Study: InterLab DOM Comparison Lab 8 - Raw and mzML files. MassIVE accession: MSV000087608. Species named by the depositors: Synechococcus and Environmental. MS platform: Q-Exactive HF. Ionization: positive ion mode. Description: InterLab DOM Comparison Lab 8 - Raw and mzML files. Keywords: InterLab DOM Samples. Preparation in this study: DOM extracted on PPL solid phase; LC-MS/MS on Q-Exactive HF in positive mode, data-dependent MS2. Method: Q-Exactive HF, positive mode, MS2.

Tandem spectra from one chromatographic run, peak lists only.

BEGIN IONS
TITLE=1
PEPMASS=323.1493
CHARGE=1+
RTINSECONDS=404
189.0911 20
203.1067 26
217.1224 29
231.1014 23
245.1174 40
249.1124 20
263.0918 20
263.1279 31
273.1118 20
277.1430 27
291.1216 26
305.1381 40
305.1739 28
323.1465 100
END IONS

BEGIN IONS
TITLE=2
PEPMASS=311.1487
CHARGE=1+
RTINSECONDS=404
163.0754 12
173.0961 15
177.0907 13
191.1067 16
205.0862 15
205.1222 17
219.1016 19
233.1172 28
251.0910 14
251.1275 19
261.1121 17
279.1224 24
293.1381 21
311.1465 100
END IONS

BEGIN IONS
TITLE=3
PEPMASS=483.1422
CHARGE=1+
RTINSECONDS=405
81.0705 18
93.0705 18
95.0859 14
121.1014 13
147.1169 13
220.9599 24
289.2163 16
345.1331 13
373.1286 12
405.1547 16
419.1327 14
433.1488 15
433.1846 13
483.1432 100
END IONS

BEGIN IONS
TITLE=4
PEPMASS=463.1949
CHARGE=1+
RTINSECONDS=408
219.9910 28
311.1281 12
325.1436 14
367.1532 12
371.1494 13
385.1644 18
403.1387 15
403.1750 13
413.1599 12
417.1909 17
431.1705 16
445.1494 15
445.1856 24
463.1943 100
END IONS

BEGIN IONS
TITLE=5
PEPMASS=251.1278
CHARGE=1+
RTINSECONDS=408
125.0599 10
145.1012 6
173.0962 11
175.0754 14
177.0912 7
191.0705 6
191.1067 57
205.1222 6
215.1432 6
219.1016 100
233.1172 7
233.1537 6
237.1122 5
251.1267 51
END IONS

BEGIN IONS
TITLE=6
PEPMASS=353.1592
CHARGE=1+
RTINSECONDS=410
201.0912 30
215.1067 41
229.1220 25
233.1173 31
243.1016 30
247.0967 28
247.1329 30
261.1122 34
275.1276 46
293.1369 39
303.1227 29
321.1319 38
335.1479 37
353.1566 100
END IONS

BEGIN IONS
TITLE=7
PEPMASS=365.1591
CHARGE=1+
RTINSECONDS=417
217.1224 17
227.1066 20
241.1220 17
245.1172 27
259.1333 22
273.1118 21
287.1277 33
305.1377 27
315.1223 17
319.1535 23
333.1321 31
347.1482 34
347.1845 25
365.1580 100
END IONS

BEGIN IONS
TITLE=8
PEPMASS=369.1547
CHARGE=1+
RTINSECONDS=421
189.0911 54
217.8262 65
231.1017 72
245.1171 56
249.1125 49
259.0969 59
277.1074 63
291.1224 80
305.1376 49
309.1324 60
319.1179 50
337.1276 84
351.1418 53
369.1502 100
END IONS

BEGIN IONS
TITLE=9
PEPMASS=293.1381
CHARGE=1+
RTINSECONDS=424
173.0963 22
187.1117 23
201.0912 17
205.1224 21
215.1068 27
219.1016 16
233.0812 24
233.1173 41
247.1331 21
261.0760 15
261.1119 31
275.1273 27
275.1643 18
293.1372 100
END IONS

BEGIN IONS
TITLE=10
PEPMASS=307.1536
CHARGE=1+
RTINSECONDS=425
173.0960 4
187.1118 6
215.1069 5
215.9258 6
229.1225 6
233.1171 7
247.0965 7
247.1329 9
257.1173 4
261.1486 5
275.0908 4
275.1275 12
289.1429 7
307.1517 100
END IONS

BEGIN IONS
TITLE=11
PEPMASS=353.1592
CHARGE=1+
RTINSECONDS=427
173.0961 37
205.1223 26
215.1066 31
219.1018 37
233.1169 34
243.1014 25
247.1329 29
261.1122 39
275.1278 43
293.1372 45
303.1219 28
321.1322 35
335.1477 36
353.1566 100
END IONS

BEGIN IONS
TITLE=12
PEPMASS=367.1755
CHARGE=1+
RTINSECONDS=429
215.1068 30
229.1223 31
261.1127 28
275.1273 36
289.1431 57
303.1588 29
307.1165 32
307.1528 48
317.1378 48
321.1680 30
335.1120 36
335.1479 49
349.1643 46
367.1732 100
END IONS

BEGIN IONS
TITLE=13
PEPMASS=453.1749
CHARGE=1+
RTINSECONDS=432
220.9466 32
315.1234 31
357.1697 24
361.1284 32
361.1636 27
375.1447 32
389.1236 28
389.1587 24
393.1538 26
403.1389 39
403.1744 25
421.1483 37
435.1648 32
453.1734 100
END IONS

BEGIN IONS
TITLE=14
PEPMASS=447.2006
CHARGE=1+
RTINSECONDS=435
220.9559 23
327.1587 12
341.1746 13
351.1591 13
355.1536 13
369.1707 20
383.1854 12
387.1797 17
397.1642 17
401.1960 15
415.1748 18
429.1538 16
429.1899 23
447.1995 100
END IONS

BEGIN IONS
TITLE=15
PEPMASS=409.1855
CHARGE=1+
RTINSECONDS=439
243.1021 24
257.1171 23
271.1326 29
285.1118 23
299.1278 30
303.1578 24
313.1431 29
317.1384 32
331.1537 49
349.1642 26
359.1483 42
377.1584 38
391.1745 40
409.1838 100
END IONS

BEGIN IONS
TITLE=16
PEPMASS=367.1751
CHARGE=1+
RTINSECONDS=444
215.1067 34
229.1224 37
243.1377 28
247.1328 30
257.1174 33
271.1327 30
275.1276 34
289.1437 47
307.1527 32
317.1384 37
321.1682 27
335.1479 44
349.1638 46
367.1727 100
END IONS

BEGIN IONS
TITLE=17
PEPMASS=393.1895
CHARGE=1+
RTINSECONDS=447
255.1381 21
273.1122 23
283.1325 22
315.1232 22
315.1588 40
333.1326 30
333.1689 29
343.1549 26
347.1854 22
361.1265 24
361.1647 32
375.1430 21
375.1799 39
393.1891 100
END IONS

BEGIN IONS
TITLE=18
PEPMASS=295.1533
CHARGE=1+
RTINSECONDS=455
161.0961 17
175.0753 17
175.1119 24
189.0910 14
203.1067 30
217.1224 29
221.1172 18
235.0966 20
235.1334 32
245.1177 20
249.1487 20
263.1277 39
277.1432 30
295.1528 100
END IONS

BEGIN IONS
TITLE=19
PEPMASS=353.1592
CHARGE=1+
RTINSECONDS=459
215.1068 24
233.1173 21
243.1019 18
247.1331 18
261.1121 25
275.1279 26
289.1433 16
293.1375 27
303.1235 18
307.1531 17
321.1324 28
335.1482 16
335.1846 19
353.1567 100
END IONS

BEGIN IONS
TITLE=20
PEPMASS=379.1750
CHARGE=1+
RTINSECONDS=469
216.9910 31
241.1223 22
259.1328 16
269.1173 18
283.1329 16
287.1281 20
301.1432 25
319.1532 26
329.1389 18
333.1682 17
347.1488 31
361.1642 27
361.2010 17
379.1737 100
END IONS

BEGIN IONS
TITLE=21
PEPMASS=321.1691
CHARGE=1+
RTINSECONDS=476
201.0909 6
201.1272 5
215.1068 6
229.0860 6
229.1222 7
243.1018 6
243.1380 9
261.1124 10
261.1485 10
271.1325 6
289.1062 8
289.1432 11
303.1587 11
321.1674 100
END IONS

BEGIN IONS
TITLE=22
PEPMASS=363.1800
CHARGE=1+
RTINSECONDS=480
221.9611 21
229.1221 14
239.9717 13
243.1382 16
257.1177 13
257.1539 17
262.9872 13
271.1330 15
285.1484 29
303.1586 22
317.1746 23
331.1541 26
345.1699 32
363.1788 100
END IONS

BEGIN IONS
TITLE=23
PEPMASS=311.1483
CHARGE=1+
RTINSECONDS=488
173.0963 17
191.1068 23
215.1434 15
219.1016 28
220.9509 15
233.1177 23
233.1541 17
251.1279 23
261.1134 15
261.1487 21
279.1228 26
279.1591 22
293.1748 33
311.1465 100
END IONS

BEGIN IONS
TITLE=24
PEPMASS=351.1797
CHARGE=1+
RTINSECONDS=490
203.1067 11
231.1014 14
231.1377 17
241.1225 11
259.0975 12
259.1329 32
273.1486 22
277.1075 13
291.1218 14
291.1585 19
301.1433 17
319.1537 25
333.1696 26
351.1785 100
END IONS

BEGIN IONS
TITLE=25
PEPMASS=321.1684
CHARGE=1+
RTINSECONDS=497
173.0963 5
187.1121 6
201.0915 5
201.1275 6
215.1069 5
229.0861 6
229.1223 5
243.1381 6
261.1120 7
261.1488 10
275.1640 5
289.1430 10
303.1586 9
321.1676 100
END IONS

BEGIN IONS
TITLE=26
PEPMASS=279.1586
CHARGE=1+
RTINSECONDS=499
149.0599 19
159.1171 6
173.0962 6
187.1120 9
201.1274 12
205.1226 6
219.1019 10
219.1380 16
229.1227 6
233.1537 6
247.1329 33
261.1486 8
265.1435 10
279.1574 100
END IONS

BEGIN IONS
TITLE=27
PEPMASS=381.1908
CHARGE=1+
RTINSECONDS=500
201.0909 21
229.1223 24
243.1385 20
257.1174 23
271.1327 26
275.1280 24
289.1439 21
303.1589 27
317.1385 23
321.1688 27
331.1534 22
349.1639 39
363.1786 27
381.1889 100
END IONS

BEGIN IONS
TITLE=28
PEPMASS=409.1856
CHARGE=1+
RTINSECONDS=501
107.0860 21
271.1320 26
285.1490 21
299.1278 22
317.1382 28
331.1533 29
331.1902 25
335.1488 19
349.1635 24
359.1492 21
377.1596 34
377.1960 20
391.1754 20
409.1838 100
END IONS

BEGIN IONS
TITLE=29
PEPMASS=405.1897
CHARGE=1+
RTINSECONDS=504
220.9565 17
267.1381 10
299.1275 10
299.1644 12
313.1429 16
327.1585 14
331.1533 11
345.1693 22
355.1554 12
359.1853 10
373.1645 16
387.1816 16
387.2157 10
405.1888 100
END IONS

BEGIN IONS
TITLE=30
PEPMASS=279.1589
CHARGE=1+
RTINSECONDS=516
107.0496 3
121.0650 5
159.1169 5
173.1327 4
187.1118 4
201.1275 14
205.1224 9
216.2141 7
219.1381 13
229.1223 4
237.1486 5
247.1329 59
261.1482 5
279.1573 100
END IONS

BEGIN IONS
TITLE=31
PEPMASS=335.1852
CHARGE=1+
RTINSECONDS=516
139.0755 12
229.1223 8
243.1020 7
243.1383 8
257.1172 7
257.1539 11
275.1283 10
275.1642 11
285.1485 15
303.1223 8
303.1592 16
317.1380 7
317.1746 12
335.1834 100
END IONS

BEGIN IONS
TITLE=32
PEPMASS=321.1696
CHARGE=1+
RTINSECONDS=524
107.0859 12
187.1119 16
201.1275 14
220.9580 12
229.1224 18
243.1382 20
247.1325 14
261.1121 16
261.1489 24
275.1640 13
289.1431 26
289.1799 19
303.1597 17
321.1679 100
END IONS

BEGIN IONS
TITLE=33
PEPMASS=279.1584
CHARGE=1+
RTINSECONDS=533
159.1169 11
177.0547 12
187.1117 11
201.1279 14
205.1224 24
219.1381 26
219.2201 22
229.1225 12
233.1537 13
247.0965 13
247.1330 32
261.1487 13
261.1841 13
279.1578 100
END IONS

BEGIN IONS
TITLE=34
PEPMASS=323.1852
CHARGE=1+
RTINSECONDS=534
57.0707 34
81.0705 23
109.0652 29
161.0963 20
217.1591 21
245.1535 20
263.1642 53
273.1850 34
277.1801 21
291.1587 30
291.1952 35
305.1744 17
305.2113 24
323.1833 100
END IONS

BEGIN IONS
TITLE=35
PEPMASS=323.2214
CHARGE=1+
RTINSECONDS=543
81.0706 23
107.0860 23
119.0858 28
121.1014 21
125.0964 21
131.0856 18
145.1013 29
147.0805 22
161.0962 17
273.1849 99
291.1594 21
291.1954 92
305.2111 100
323.2198 73
END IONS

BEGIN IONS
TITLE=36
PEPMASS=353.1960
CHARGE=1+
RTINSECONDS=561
81.0706 26
95.0861 29
109.1016 29
220.9572 33
233.0818 37
243.1384 29
261.1492 30
265.1078 24
275.1641 26
293.1747 30
303.1957 42
321.1700 68
321.2051 29
353.1941 100
END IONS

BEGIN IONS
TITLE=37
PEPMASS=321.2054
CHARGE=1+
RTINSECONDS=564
95.0860 6
109.1015 6
133.1013 6
217.7590 9
219.1382 6
243.1744 7
261.1499 6
261.1848 11
271.1690 10
289.1432 6
289.1800 38
289.1987 6
303.1956 10
321.2042 100
END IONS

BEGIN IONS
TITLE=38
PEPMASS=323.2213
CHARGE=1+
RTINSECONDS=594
81.0705 20
95.0861 15
109.1015 15
113.0601 24
119.0858 14
121.1014 14
216.7936 23
227.1278 17
263.2007 13
273.1850 31
291.1590 14
291.1954 100
305.2109 13
323.2202 92
END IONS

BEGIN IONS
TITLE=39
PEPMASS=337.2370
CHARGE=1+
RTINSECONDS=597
95.0860 94
113.0964 100
119.0858 18
159.1017 19
187.1482 18
195.1380 22
227.1794 34
241.1951 32
245.1903 24
287.2006 73
301.2161 35
305.2112 30
319.2266 23
337.2354 57
END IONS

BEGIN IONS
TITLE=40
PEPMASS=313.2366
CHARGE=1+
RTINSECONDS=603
57.0706 7
95.0860 3
109.1015 3
135.1169 4
165.0911 7
207.1380 24
225.1120 3
245.1902 2
249.1484 100
263.2005 13
281.1746 48
281.2109 14
299.2216 3
313.2347 23
END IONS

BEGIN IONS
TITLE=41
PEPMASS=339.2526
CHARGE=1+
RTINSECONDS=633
69.0706 40
81.0705 44
83.0861 100
95.0860 65
109.1016 46
111.0808 60
121.1015 30
157.0860 27
189.1123 60
275.2003 41
279.2318 30
289.2159 58
307.2266 62
339.2516 89
END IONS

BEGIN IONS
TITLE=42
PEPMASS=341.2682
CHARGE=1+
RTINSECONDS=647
69.0706 7
81.0705 6
83.0861 8
95.0860 8
97.1017 6
107.0860 5
109.1015 7
216.1947 7
216.2083 5
263.2366 6
277.2161 13
291.2318 21
309.2421 6
341.2663 100
END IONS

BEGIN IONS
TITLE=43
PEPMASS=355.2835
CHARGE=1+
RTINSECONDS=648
69.0706 7
81.0705 7
83.0861 7
95.0860 11
97.1016 4
107.0860 4
109.1016 6
121.1015 6
123.1169 5
135.1170 5
305.2474 23
323.2581 7
341.2688 5
355.2818 100
END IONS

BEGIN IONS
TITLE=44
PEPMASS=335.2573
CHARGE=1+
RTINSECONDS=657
67.0549 5
81.0704 10
95.0860 11
107.0859 9
109.1016 9
121.1014 7
123.1170 7
135.1170 5
191.1428 5
275.2367 17
285.2206 6
303.2316 99
317.2473 6
335.2567 100
END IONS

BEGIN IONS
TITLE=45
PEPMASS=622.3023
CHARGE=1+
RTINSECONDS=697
78.0176 3
86.0891 3
217.1060 8
217.1186 42
301.6975 8
307.9808 5
461.2203 7
462.2289 4
476.2450 10
534.2482 5
548.2658 7
563.2891 100
567.4028 3
622.3018 62
END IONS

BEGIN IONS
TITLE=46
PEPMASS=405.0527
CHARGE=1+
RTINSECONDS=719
51.0788 1
119.0855 2
169.9423 2
185.0418 2
215.1237 8
215.1368 39
301.6867 6
328.0138 18
388.7393 2
405.0528 100
END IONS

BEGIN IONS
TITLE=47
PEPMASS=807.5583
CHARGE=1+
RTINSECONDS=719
56.9352 6
91.0393 6
269.7696 6
270.7436 6
301.6964 44
313.2737 7
445.9595 6
497.3090 42
523.3290 6
547.6196 8
551.3192 12
716.9038 20
716.9796 13
807.5607 100
END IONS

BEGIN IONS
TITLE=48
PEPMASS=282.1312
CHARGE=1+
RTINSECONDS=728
51.9871 1
71.0862 1
102.1382 1
107.0855 1
189.9788 1
200.2009 1
215.1313 8
215.1444 25
250.1520 1
265.2510 1
277.0544 1
282.1311 100
END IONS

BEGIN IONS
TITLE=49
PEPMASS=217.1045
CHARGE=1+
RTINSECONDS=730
171.8914 1
201.9368 1
217.1048 100
END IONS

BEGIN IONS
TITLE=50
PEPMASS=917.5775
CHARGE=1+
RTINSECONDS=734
215.1330 27
215.1461 100
465.2294 12
503.2438 49
521.2545 16
547.2330 16
552.2719 14
565.2441 44
579.2597 41
606.2475 13
607.2548 37
639.2809 49
885.5511 45
917.5820 43
END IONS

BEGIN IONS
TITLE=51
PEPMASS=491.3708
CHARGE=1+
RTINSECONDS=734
61.9376 1
76.9613 2
89.9338 1
91.1011 2
181.2095 1
200.9794 2
301.6839 4
301.7057 4
488.5949 2
491.3703 100
END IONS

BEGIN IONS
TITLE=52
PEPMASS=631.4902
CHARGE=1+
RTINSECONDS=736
100.1127 1
120.0088 1
148.0242 2
168.1818 1
268.1651 2
274.0525 2
301.6924 8
319.2251 5
385.9081 1
470.4393 1
631.4918 100
END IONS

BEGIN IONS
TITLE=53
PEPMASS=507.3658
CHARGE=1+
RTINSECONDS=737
67.9269 2
74.0537 2
89.9100 2
133.8717 2
205.1743 2
239.1258 2
301.6897 9
421.3682 2
507.3661 100
END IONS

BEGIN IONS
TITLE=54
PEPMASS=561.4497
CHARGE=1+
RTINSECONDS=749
81.0707 1
221.0101 2
221.0299 5
221.0465 4
221.0579 5
221.0685 1
301.6959 2
305.2086 32
362.1955 1
530.6088 1
534.5894 1
561.4491 100
END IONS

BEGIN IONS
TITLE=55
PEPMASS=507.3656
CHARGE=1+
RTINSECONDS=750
124.0363 2
124.0593 1
268.2394 2
282.0613 1
301.6815 3
301.7025 4
304.9849 1
507.3662 100
END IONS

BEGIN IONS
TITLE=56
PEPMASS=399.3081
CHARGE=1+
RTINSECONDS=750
51.9033 1
62.9663 1
95.9639 1
215.1303 10
215.1436 18
223.2693 1
235.7745 1
248.8468 1
299.1621 1
301.6993 4
358.1505 3
399.3080 100
END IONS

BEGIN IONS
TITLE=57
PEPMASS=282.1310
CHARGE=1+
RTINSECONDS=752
65.0298 1
100.0738 1
102.9234 1
134.1141 1
138.0268 1
152.0302 1
165.1663 1
214.7618 23
282.1310 100
END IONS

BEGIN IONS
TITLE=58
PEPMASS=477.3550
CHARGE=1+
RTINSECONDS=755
53.0384 3
123.9502 2
184.9031 2
214.9691 61
268.1083 2
301.6948 12
331.9975 2
450.0441 2
477.3551 100
END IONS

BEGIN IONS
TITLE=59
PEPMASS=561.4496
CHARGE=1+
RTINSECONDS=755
301.6866 2
301.7056 1
305.2086 34
561.4485 100
END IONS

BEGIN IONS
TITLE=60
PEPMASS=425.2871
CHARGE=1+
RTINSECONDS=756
110.9676 1
195.7842 2
217.8373 2
301.6871 7
315.2473 1
384.1510 4
425.2873 100
END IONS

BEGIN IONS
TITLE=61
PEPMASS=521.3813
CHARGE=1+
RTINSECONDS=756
57.9302 3
67.0455 2
71.0708 2
123.9715 2
152.9220 2
157.8194 2
189.0658 2
239.0193 2
267.7570 2
284.1161 2
301.6917 6
373.9781 3
462.4034 2
521.3812 100
END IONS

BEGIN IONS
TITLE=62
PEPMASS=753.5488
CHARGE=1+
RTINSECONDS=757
124.0599 5
132.8924 4
215.1271 74
215.1405 20
260.2518 4
301.7011 10
370.6502 4
374.4171 4
456.2178 4
753.5480 100
END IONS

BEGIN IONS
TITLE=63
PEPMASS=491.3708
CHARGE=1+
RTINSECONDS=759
126.8605 2
134.8233 2
165.1027 3
301.6864 10
301.7068 5
319.1005 3
491.3706 100
END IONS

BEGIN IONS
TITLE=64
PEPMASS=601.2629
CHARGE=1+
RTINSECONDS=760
221.0264 3
221.0518 6
221.0640 10
221.0753 3
228.9753 3
270.9864 8
288.9959 6
301.6969 3
345.0230 7
370.0098 2
461.9800 2
487.5531 2
552.3318 2
601.2628 100
END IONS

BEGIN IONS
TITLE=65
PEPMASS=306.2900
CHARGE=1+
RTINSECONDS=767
53.9502 1
69.1035 1
90.8883 1
107.0492 2
125.1075 4
125.8987 1
197.8729 1
277.1846 1
295.8434 1
301.6989 2
306.2903 100
END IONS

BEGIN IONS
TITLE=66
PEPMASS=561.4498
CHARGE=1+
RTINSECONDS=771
77.0510 2
93.9477 2
99.1353 2
145.9270 2
221.0087 2
221.0320 3
221.0553 12
221.0677 6
301.6866 3
305.2085 38
360.8593 2
396.9799 2
561.4489 100
END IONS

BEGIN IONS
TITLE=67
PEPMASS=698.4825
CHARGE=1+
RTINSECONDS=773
100.1127 6
143.0562 5
221.0162 5
221.0453 20
221.0581 25
279.0298 5
301.6862 6
317.2999 5
487.8088 5
522.4495 62
565.9709 5
698.4830 100
END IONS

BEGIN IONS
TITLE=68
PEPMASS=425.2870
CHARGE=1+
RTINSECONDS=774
90.9405 2
96.0179 2
123.9740 2
215.9788 5
215.9911 38
237.9611 2
282.2784 2
301.6911 7
348.4316 2
353.6672 2
357.1464 2
390.2990 2
408.4217 2
425.2872 100
END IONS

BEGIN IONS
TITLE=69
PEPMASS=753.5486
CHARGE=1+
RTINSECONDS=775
59.0266 5
60.9427 5
216.7666 100
223.8131 5
301.6981 11
333.2715 7
343.7421 6
409.0165 5
558.7968 8
571.9119 7
753.5488 92
END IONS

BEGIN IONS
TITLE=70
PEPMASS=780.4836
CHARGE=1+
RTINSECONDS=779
108.0237 2
109.9313 2
301.6868 10
359.1290 2
383.3104 2
399.9313 2
514.3340 3
522.4494 5
633.7938 2
712.4969 100
757.8098 2
END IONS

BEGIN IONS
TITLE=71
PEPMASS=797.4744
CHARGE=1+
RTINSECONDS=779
121.1393 3
213.9120 3
215.0085 3
230.2123 3
301.6837 11
301.7044 7
343.6640 3
386.7198 3
442.3341 3
547.4428 4
712.4966 100
713.4995 6
719.0244 11
729.4686 4
END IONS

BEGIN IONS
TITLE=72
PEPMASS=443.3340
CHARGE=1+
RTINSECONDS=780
51.9834 1
55.0310 1
59.9304 1
68.0838 1
71.9901 1
77.9234 1
78.9033 1
80.0608 1
159.0055 1
173.9346 1
253.7285 1
301.6945 6
443.3341 100
END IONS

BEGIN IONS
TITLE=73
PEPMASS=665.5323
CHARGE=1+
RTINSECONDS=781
53.0443 3
73.9466 4
92.0086 3
100.1126 4
125.9544 4
221.0055 5
221.0229 12
221.0408 17
221.0528 13
272.9351 4
301.6962 6
555.3661 4
665.5333 100
END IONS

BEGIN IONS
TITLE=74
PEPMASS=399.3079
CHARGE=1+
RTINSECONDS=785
60.0602 1
83.0860 2
95.8711 1
134.9146 1
141.9871 1
143.8628 1
165.9760 1
170.1877 1
171.0420 1
215.2639 14
253.7342 1
301.6905 5
358.1508 3
399.3078 100
END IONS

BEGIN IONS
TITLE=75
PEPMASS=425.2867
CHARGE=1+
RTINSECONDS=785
64.8927 2
71.9875 2
142.1220 2
221.0186 3
221.0464 11
221.0583 5
234.1902 2
298.2208 2
301.7000 3
357.1452 3
364.8061 2
425.2871 100
END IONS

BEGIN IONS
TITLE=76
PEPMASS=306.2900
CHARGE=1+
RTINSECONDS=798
54.9636 1
73.0985 1
104.8692 1
125.1076 3
137.0170 1
157.1788 1
165.8740 1
201.2274 1
301.6959 5
306.2903 100
END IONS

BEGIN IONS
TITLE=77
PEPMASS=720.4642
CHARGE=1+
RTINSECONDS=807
104.9926 6
160.9826 11
229.1451 6
267.8147 6
290.2170 5
301.6924 13
302.6687 5
346.2686 6
543.6142 6
702.4557 6
720.4617 100
END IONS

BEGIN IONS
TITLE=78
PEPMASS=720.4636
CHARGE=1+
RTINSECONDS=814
62.9825 9
124.0400 6
160.9826 7
162.9218 7
218.2629 6
251.2181 6
272.0503 7
301.6895 30
308.3430 6
417.8069 6
539.3063 7
544.4310 7
702.4507 12
720.4633 100
END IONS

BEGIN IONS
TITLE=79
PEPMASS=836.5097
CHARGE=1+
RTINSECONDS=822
96.1236 6
220.9886 12
221.0042 34
221.0201 14
221.0318 19
221.0416 12
301.6950 9
313.2728 9
490.4773 7
495.2931 12
497.3085 21
548.1965 7
751.5335 100
778.5575 8
END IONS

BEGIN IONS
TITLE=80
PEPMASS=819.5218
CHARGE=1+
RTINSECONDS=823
62.0819 6
125.9300 5
220.9941 11
221.0110 28
221.0250 15
221.0362 18
221.0458 9
294.3557 6
301.6869 7
495.2928 16
497.3077 20
751.5332 100
END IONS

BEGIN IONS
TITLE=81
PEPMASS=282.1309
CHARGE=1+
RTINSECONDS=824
55.9779 1
69.0703 1
69.0973 1
73.9090 1
88.0214 1
116.9061 1
158.9966 1
243.0523 1
246.8307 1
268.3275 1
269.8819 1
269.8987 1
273.7910 1
282.1310 100
END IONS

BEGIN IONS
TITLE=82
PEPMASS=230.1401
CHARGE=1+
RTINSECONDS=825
107.0495 16
124.0759 5
148.0869 15
189.1134 3
230.1400 100
END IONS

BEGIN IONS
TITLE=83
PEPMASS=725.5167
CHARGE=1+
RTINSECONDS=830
76.9617 6
220.9989 7
221.0177 18
221.0344 18
221.0459 16
221.0563 6
254.8030 5
300.2730 5
301.6950 7
439.9915 6
469.2779 19
497.3090 33
551.1432 6
725.5174 100
END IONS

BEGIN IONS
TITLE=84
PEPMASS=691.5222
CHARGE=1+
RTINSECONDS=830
67.9612 2
100.0928 2
122.9827 2
136.0186 2
144.9857 2
148.8648 2
150.0941 2
206.9578 2
301.6985 5
309.3192 2
431.2892 5
449.2987 44
497.4772 3
691.5238 100
END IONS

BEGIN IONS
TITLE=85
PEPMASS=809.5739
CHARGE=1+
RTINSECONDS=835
61.0291 5
85.0291 4
140.0403 4
180.8530 4
180.8624 5
253.9426 5
301.6920 25
303.9270 4
313.2737 8
497.3095 56
553.3358 20
577.7164 5
757.9160 5
809.5747 100
END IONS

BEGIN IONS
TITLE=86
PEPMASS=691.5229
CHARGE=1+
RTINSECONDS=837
53.0726 3
59.0248 2
72.9388 2
104.0879 2
123.9671 2
136.8661 3
157.9047 2
301.6950 25
449.2990 41
480.7993 3
518.6144 2
523.6194 3
569.1337 2
691.5233 100
END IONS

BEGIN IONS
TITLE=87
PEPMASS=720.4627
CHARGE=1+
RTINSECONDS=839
76.8809 6
160.9825 13
258.1708 6
261.9680 6
301.6880 38
313.2739 6
346.2686 9
374.1685 9
504.4377 6
544.4864 7
547.4432 11
702.4555 14
717.0715 27
720.4633 100
END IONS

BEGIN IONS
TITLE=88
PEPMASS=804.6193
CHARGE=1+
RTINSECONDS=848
71.0863 5
81.0705 5
95.0860 12
245.2258 5
263.2372 7
301.6817 7
301.7025 19
313.2734 100
337.2732 35
547.6448 7
547.6865 6
575.5030 29
717.4718 15
726.6400 5
END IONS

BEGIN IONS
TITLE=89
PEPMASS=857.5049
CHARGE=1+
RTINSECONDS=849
124.0378 7
220.9852 7
221.0143 30
221.0272 21
226.9554 6
301.6961 10
319.2239 33
393.2606 11
396.9838 7
418.1624 7
441.7851 7
523.7263 7
631.4907 100
857.5042 12
END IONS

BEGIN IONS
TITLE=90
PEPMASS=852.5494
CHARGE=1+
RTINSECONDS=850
64.9174 11
95.0861 17
149.9780 10
164.0474 10
180.8406 10
183.1382 22
222.0686 11
301.6847 33
301.7062 19
313.2734 58
353.2693 25
546.8547 13
591.4980 100
612.1000 11
END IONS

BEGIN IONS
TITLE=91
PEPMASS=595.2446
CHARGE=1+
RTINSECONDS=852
161.0122 6
201.0069 9
220.9905 6
221.0073 7
221.0185 5
264.9685 14
282.9792 26
300.9895 11
305.9953 11
313.2042 13
331.2155 7
357.0160 7
369.2318 7
595.2458 100
END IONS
